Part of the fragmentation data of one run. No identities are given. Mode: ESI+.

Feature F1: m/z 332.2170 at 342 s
315.196 / 1.00
187.109 / 0.39
316.199 / 0.36
188.112 / 0.17
317.201 / 0.11
199.108 / 0.10
147.073 / 0.09
161.133 / 0.08
147.117 / 0.08
316.319 / 0.07

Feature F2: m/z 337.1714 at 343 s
337.174 / 1.00
179.114 / 0.18
335.210 / 0.18
217.111 / 0.17
332.152 / 0.15
87.043 / 0.15
243.205 / 0.14
175.108 / 0.13
290.213 / 0.13
228.117 / 0.12

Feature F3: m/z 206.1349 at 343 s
206.136 / 1.00
188.128 / 0.16
162.997 / 0.15
103.075 / 0.14
163.148 / 0.12
177.101 / 0.09
170.125 / 0.08
76.081 / 0.08
113.058 / 0.07
149.040 / 0.07

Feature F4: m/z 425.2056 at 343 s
320.294 / 1.00
117.093 / 0.40
155.095 / 0.40
133.088 / 0.37
357.205 / 0.33
111.077 / 0.30
207.049 / 0.30
218.139 / 0.29
173.160 / 0.28
321.303 / 0.28

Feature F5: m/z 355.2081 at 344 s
144.063 / 1.00
353.272 / 0.99
118.068 / 0.86
85.089 / 0.80
264.243 / 0.79
169.193 / 0.77
269.190 / 0.72
349.317 / 0.71
221.147 / 0.68
153.082 / 0.66

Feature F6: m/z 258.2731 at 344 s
258.277 / 1.00
230.255 / 0.13
135.114 / 0.09
168.050 / 0.09
221.226 / 0.09
240.155 / 0.08
161.127 / 0.07
97.095 / 0.07
239.233 / 0.06
111.114 / 0.06

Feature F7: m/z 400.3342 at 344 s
281.246 / 1.00
319.282 / 0.33
282.247 / 0.32
133.080 / 0.27
151.095 / 0.17
323.115 / 0.11
210.218 / 0.10
283.249 / 0.10
364.114 / 0.09
209.146 / 0.09

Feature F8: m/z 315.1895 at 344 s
187.110 / 1.00
219.129 / 0.27
125.092 / 0.25
168.092 / 0.24
264.151 / 0.24
215.141 / 0.22
188.111 / 0.22
313.238 / 0.22
213.161 / 0.20
272.218 / 0.19

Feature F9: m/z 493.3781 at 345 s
493.380 / 1.00
450.374 / 0.81
255.240 / 0.51
133.085 / 0.33
451.399 / 0.32
212.237 / 0.25
453.155 / 0.20
95.085 / 0.19
207.173 / 0.18
217.130 / 0.18

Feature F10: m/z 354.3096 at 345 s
331.295 / 1.00
352.232 / 0.50
169.192 / 0.44
313.213 / 0.43
175.149 / 0.42
344.868 / 0.42
172.083 / 0.41
102.053 / 0.40
272.201 / 0.40
113.060 / 0.37

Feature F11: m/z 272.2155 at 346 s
90.053 / 1.00
254.217 / 0.12
237.228 / 0.11
231.138 / 0.10
270.313 / 0.08
155.104 / 0.08
199.935 / 0.08
189.165 / 0.07
191.131 / 0.07
214.165 / 0.07

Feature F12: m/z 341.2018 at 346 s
341.205 / 1.00
339.194 / 0.20
259.209 / 0.15
83.083 / 0.09
135.082 / 0.09
241.102 / 0.09
176.145 / 0.08
304.224 / 0.08
262.272 / 0.07
296.265 / 0.07

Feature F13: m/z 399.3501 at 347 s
296.292 / 1.00
297.295 / 0.20
319.281 / 0.05
151.095 / 0.03

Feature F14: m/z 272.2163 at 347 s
272.218 / 1.00
90.054 / 0.72
197.191 / 0.22
255.184 / 0.22
261.135 / 0.22
127.040 / 0.21
270.196 / 0.21
183.166 / 0.20
255.215 / 0.17
270.304 / 0.16

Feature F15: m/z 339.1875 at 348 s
339.190 / 1.00
194.102 / 0.21
337.258 / 0.19
210.177 / 0.18
133.094 / 0.16
320.230 / 0.16
277.213 / 0.16
295.211 / 0.15
337.231 / 0.14
221.086 / 0.14

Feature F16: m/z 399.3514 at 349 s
296.293 / 1.00
399.356 / 0.45
297.294 / 0.38
281.245 / 0.15
319.280 / 0.10
298.300 / 0.03
151.095 / 0.03

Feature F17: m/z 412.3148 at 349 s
320.255 / 1.00
373.218 / 0.65
351.130 / 0.64
89.057 / 0.60
121.102 / 0.59
163.152 / 0.59
300.191 / 0.58
300.228 / 0.53
269.225 / 0.53
140.079 / 0.50

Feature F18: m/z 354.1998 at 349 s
313.182 / 1.00
331.195 / 1.00
301.212 / 0.95
125.099 / 0.89
83.112 / 0.86
263.241 / 0.78
331.298 / 0.72
337.195 / 0.72
97.044 / 0.71
257.195 / 0.69

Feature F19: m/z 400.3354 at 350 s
400.337 / 1.00
296.294 / 0.91
319.277 / 0.46
341.206 / 0.39
398.281 / 0.33
398.324 / 0.27
297.294 / 0.26
282.247 / 0.23
363.187 / 0.20
281.240 / 0.14

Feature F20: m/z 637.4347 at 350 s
319.226 / 1.00
320.228 / 0.18
635.436 / 0.18
635.361 / 0.10
341.206 / 0.08
255.206 / 0.07
143.109 / 0.06
273.219 / 0.05
263.199 / 0.05
570.231 / 0.04

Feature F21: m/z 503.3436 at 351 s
188.128 / 1.00
501.330 / 0.83
397.884 / 0.73
208.134 / 0.65
151.072 / 0.64
317.183 / 0.64
341.210 / 0.64
363.324 / 0.54
206.141 / 0.54
409.320 / 0.54

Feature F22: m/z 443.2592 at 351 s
363.308 / 1.00
364.314 / 0.30
195.114 / 0.26
366.313 / 0.24
133.087 / 0.22
363.265 / 0.19
111.111 / 0.18
389.205 / 0.18
131.074 / 0.17
341.217 / 0.17

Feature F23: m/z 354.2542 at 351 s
354.259 / 1.00
331.301 / 0.48
313.177 / 0.46
141.104 / 0.35
257.197 / 0.32
107.069 / 0.31
293.201 / 0.31
143.052 / 0.25
335.214 / 0.24
103.054 / 0.21

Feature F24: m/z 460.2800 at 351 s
319.221 / 1.00
363.305 / 0.83
401.258 / 0.65
416.968 / 0.64
110.108 / 0.61
219.154 / 0.60
437.154 / 0.58
209.160 / 0.51
241.179 / 0.50
457.715 / 0.49

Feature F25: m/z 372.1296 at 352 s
327.078 / 1.00
281.246 / 0.27
370.332 / 0.25
372.126 / 0.19
282.254 / 0.16
328.075 / 0.15
85.097 / 0.11
251.046 / 0.09
310.239 / 0.09
133.094 / 0.08

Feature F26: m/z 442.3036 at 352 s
363.307 / 1.00
114.089 / 0.23
89.058 / 0.21
382.227 / 0.18
133.097 / 0.16
423.334 / 0.16
133.084 / 0.15
109.098 / 0.14
219.154 / 0.14
399.174 / 0.14

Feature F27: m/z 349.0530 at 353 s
349.058 / 1.00
175.109 / 0.01
309.185 / 0.01
271.204 / 0.01
139.146 / 0.01
330.303 / 0.01
322.246 / 0.01
339.056 / 0.01
331.256 / 0.01
277.218 / 0.01

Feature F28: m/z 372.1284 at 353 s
327.075 / 1.00
370.339 / 0.41
281.247 / 0.33
282.247 / 0.19
328.080 / 0.15
327.039 / 0.14
354.262 / 0.12
251.051 / 0.12
245.147 / 0.09
282.272 / 0.09

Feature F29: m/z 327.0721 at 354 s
327.077 / 1.00
215.021 / 0.06
251.045 / 0.06
325.243 / 0.04
233.037 / 0.04
325.318 / 0.04
153.069 / 0.03
171.077 / 0.03
91.053 / 0.03
228.090 / 0.02

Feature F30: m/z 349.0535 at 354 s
346.726 / 1.00
238.132 / 0.94
347.153 / 0.71
347.212 / 0.59
288.218 / 0.58
240.285 / 0.58
256.262 / 0.56
285.270 / 0.54
309.181 / 0.54
91.053 / 0.49

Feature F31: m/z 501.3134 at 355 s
133.083 / 1.00
501.314 / 0.45
407.335 / 0.36
498.402 / 0.31
409.309 / 0.28
119.087 / 0.26
187.146 / 0.25
498.352 / 0.23
293.187 / 0.23
188.114 / 0.22

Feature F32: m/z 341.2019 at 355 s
323.197 / 1.00
199.096 / 0.30
260.884 / 0.29
241.030 / 0.29
227.883 / 0.28
178.872 / 0.27
339.254 / 0.26
305.209 / 0.26
223.122 / 0.26
323.258 / 0.25

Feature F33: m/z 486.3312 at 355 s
486.333 / 1.00
407.338 / 0.39
177.110 / 0.17
239.146 / 0.15
428.340 / 0.14
484.341 / 0.11
129.148 / 0.10
133.081 / 0.10
407.179 / 0.10
159.137 / 0.09

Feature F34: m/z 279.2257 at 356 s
279.229 / 1.00
123.116 / 0.32
95.083 / 0.18
137.131 / 0.13
109.098 / 0.11
131.084 / 0.07
223.169 / 0.07
261.218 / 0.06
195.129 / 0.05
260.255 / 0.04

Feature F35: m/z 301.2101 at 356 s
301.212 / 1.00
255.213 / 0.27
255.165 / 0.20
240.237 / 0.18
135.113 / 0.18
205.186 / 0.18
133.096 / 0.17
109.100 / 0.16
217.118 / 0.15
256.216 / 0.14

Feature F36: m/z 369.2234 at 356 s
99.114 / 1.00
107.070 / 0.42
208.094 / 0.14
100.120 / 0.14
187.030 / 0.14
281.251 / 0.14
206.030 / 0.14
366.737 / 0.13
85.098 / 0.13
283.163 / 0.13

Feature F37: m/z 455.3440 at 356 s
437.343 / 1.00
189.162 / 0.54
455.344 / 0.52
409.343 / 0.41
247.164 / 0.35
201.161 / 0.32
439.341 / 0.31
203.174 / 0.31
235.156 / 0.29
435.276 / 0.26

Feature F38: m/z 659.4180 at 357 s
341.208 / 1.00
342.211 / 0.24
561.401 / 0.12
338.264 / 0.09
382.234 / 0.08
177.112 / 0.05
240.233 / 0.05
659.424 / 0.05
133.084 / 0.04
562.396 / 0.04

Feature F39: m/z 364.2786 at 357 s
319.224 / 1.00
109.100 / 0.22
324.183 / 0.21
320.228 / 0.21
307.227 / 0.20
301.224 / 0.20
255.208 / 0.19
330.121 / 0.18
288.221 / 0.15
161.079 / 0.15

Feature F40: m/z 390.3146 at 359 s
240.231 / 1.00
390.319 / 0.57
241.233 / 0.11
362.324 / 0.07
311.255 / 0.06
212.235 / 0.05

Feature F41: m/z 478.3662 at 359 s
240.230 / 1.00
478.370 / 0.79
241.234 / 0.11
434.347 / 0.06
450.377 / 0.04

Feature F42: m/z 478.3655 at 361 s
240.230 / 1.00
478.371 / 0.57
241.233 / 0.12
434.343 / 0.08
212.235 / 0.04
450.375 / 0.03

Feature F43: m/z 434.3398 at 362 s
240.230 / 1.00
241.232 / 0.18
355.277 / 0.07
212.236 / 0.06
406.349 / 0.05
390.322 / 0.05

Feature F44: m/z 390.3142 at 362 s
240.230 / 1.00
241.234 / 0.13
311.252 / 0.09
212.234 / 0.06

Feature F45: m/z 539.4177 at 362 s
240.230 / 1.00
522.397 / 0.86
523.400 / 0.41
241.232 / 0.24
254.245 / 0.20
212.234 / 0.10
255.249 / 0.08
536.411 / 0.05
494.399 / 0.05
524.401 / 0.04

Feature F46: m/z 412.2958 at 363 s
412.301 / 1.00
333.298 / 0.16
151.095 / 0.09
334.303 / 0.02
113.128 / 0.02
117.096 / 0.02
371.215 / 0.02
391.354 / 0.02
231.047 / 0.02
353.183 / 0.01

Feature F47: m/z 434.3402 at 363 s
240.231 / 1.00
355.280 / 0.54
434.346 / 0.49
241.233 / 0.17
356.281 / 0.13
406.349 / 0.09
212.235 / 0.06
228.117 / 0.06
103.075 / 0.05
407.367 / 0.05

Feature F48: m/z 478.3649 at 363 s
240.230 / 1.00
478.371 / 0.89
399.300 / 0.56
355.282 / 0.22
434.349 / 0.15
462.347 / 0.13
451.379 / 0.12
241.250 / 0.12
124.042 / 0.10
209.059 / 0.10

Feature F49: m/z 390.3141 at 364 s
240.227 / 1.00
311.253 / 0.92
241.234 / 0.25
312.262 / 0.24
352.183 / 0.23
244.136 / 0.22
130.097 / 0.18
290.108 / 0.18
299.178 / 0.18
354.269 / 0.18

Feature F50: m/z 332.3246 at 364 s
136.110 / 1.00
240.264 / 0.51
91.053 / 0.42
151.097 / 0.20
241.268 / 0.16
210.094 / 0.11
293.001 / 0.10
134.087 / 0.09
207.100 / 0.09
290.068 / 0.08

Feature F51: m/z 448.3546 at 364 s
254.245 / 1.00
255.249 / 0.17

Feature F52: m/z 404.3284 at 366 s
254.244 / 1.00
283.256 / 0.58
325.226 / 0.39
404.330 / 0.36
402.245 / 0.34
218.055 / 0.31
301.677 / 0.30
255.255 / 0.29
285.266 / 0.29
362.314 / 0.29

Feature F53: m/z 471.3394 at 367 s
471.343 / 1.00
453.334 / 0.69
201.161 / 0.46
435.324 / 0.45
219.172 / 0.42
407.332 / 0.22
261.184 / 0.20
187.144 / 0.19
408.328 / 0.18
173.132 / 0.16

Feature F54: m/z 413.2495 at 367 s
333.298 / 1.00
151.094 / 0.59
334.303 / 0.25
89.061 / 0.12
133.082 / 0.10
281.254 / 0.07
309.189 / 0.06
121.064 / 0.06
90.061 / 0.06
411.362 / 0.05

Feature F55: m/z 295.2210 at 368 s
277.216 / 1.00
295.225 / 0.48
179.138 / 0.24
93.069 / 0.22
278.219 / 0.16
151.112 / 0.15
293.174 / 0.14
161.103 / 0.14
171.111 / 0.13
165.128 / 0.12

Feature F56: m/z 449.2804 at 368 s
133.086 / 1.00
254.246 / 0.87
407.175 / 0.65
318.696 / 0.62
434.358 / 0.60
282.986 / 0.59
225.174 / 0.58
321.233 / 0.58
390.218 / 0.54
394.170 / 0.54

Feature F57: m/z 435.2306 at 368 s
355.279 / 1.00
356.284 / 0.20
240.231 / 0.07
315.225 / 0.05
193.124 / 0.05
313.162 / 0.04
419.212 / 0.04
284.215 / 0.04
353.926 / 0.04
357.289 / 0.03

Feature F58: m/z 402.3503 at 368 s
283.261 / 1.00
402.356 / 0.87
284.265 / 0.16

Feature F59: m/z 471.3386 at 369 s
377.327 / 1.00
469.351 / 0.55
408.332 / 0.37
235.169 / 0.35
453.343 / 0.33
203.177 / 0.28
125.090 / 0.26
195.123 / 0.24
159.117 / 0.24
161.132 / 0.24

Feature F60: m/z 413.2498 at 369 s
333.300 / 1.00
334.302 / 0.46
151.096 / 0.35
319.282 / 0.25
89.057 / 0.17
152.102 / 0.12
123.124 / 0.11
333.254 / 0.10
99.115 / 0.09
117.089 / 0.09

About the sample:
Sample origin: Homo sapiens
MS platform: maXis
Preparation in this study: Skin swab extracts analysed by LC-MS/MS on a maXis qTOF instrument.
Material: skin swab extract
Project: skin swabs
MassIVE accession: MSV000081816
